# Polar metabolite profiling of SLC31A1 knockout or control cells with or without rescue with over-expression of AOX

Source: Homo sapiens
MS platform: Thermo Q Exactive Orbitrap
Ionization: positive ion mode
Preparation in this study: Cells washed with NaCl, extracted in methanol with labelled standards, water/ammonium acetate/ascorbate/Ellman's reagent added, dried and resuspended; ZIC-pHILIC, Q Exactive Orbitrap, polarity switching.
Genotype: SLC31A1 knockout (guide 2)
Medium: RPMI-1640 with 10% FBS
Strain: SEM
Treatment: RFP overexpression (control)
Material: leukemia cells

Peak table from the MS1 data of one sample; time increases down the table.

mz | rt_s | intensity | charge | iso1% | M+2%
184.130 | 848 | 1.7e5 | - | - | -
219.083 | 848 | 1.7e5 | - | - | -
175.180 | 848 | 1.2e5 | - | - | -
175.109 | 848 | 1.0e5 | - | - | -
253.096 | 848 | 9.2e4 | - | - | -
157.108 | 848 | 6.4e4 | - | - | -
238.115 | 848 | 6.4e4 | - | - | -
219.109 | 848 | 3.9e4 | - | - | -
391.051 | 848 | 3.7e4 | - | - | -
213.075 | 848 | 3.7e4 | - | - | -
87.079 | 848 | 2.8e4 | - | - | -
169.170 | 848 | 2.7e4 | - | - | -
167.104 | 850 | 9.3e4 | - | - | -
187.131 | 850 | 5.4e4 | - | - | -
75.075 | 850 | 5.1e4 | - | - | -
214.180 | 850 | 3.8e4 | - | - | -
235.057 | 850 | 3.1e4 | - | - | -
263.104 | 850 | 2.9e4 | - | - | -
186.149 | 850 | 2.7e4 | - | - | -
102.055 | 851 | 3.3e5 | - | - | -
779.602 | 851 | 2.7e4 | - | - | -
138.105 | 853 | 1.1e5 | - | - | -
521.063 | 854 | 6.9e4 | 1 | 33 | -
175.183 | 854 | 5.3e4 | - | - | -
125.107 | 854 | 2.7e4 | - | - | -
87.092 | 854 | 2.5e4 | - | - | -
714.554 | 856 | 3.9e4 | - | - | -
294.227 | 856 | 3.6e4 | - | - | -
159.157 | 856 | 2.6e4 | - | - | -
88.076 | 860 | 3.5e5 | - | - | -
113.107 | 860 | 3.0e5 | - | - | -
159.149 | 860 | 4.8e4 | - | - | -
82.014 | 860 | 3.4e4 | - | - | -
827.918 | 860 | 3.0e4 | - | - | -
163.071 | 862 | 7.1e4 | - | - | -
126.128 | 863 | 2.9e4 | - | - | -
526.104 | 865 | 8.1e4 | 1 | 25 | -
227.184 | 867 | 3.5e4 | - | - | -
149.117 | 867 | 3.2e4 | - | - | -
184.181 | 870 | 2.1e5 | - | - | -
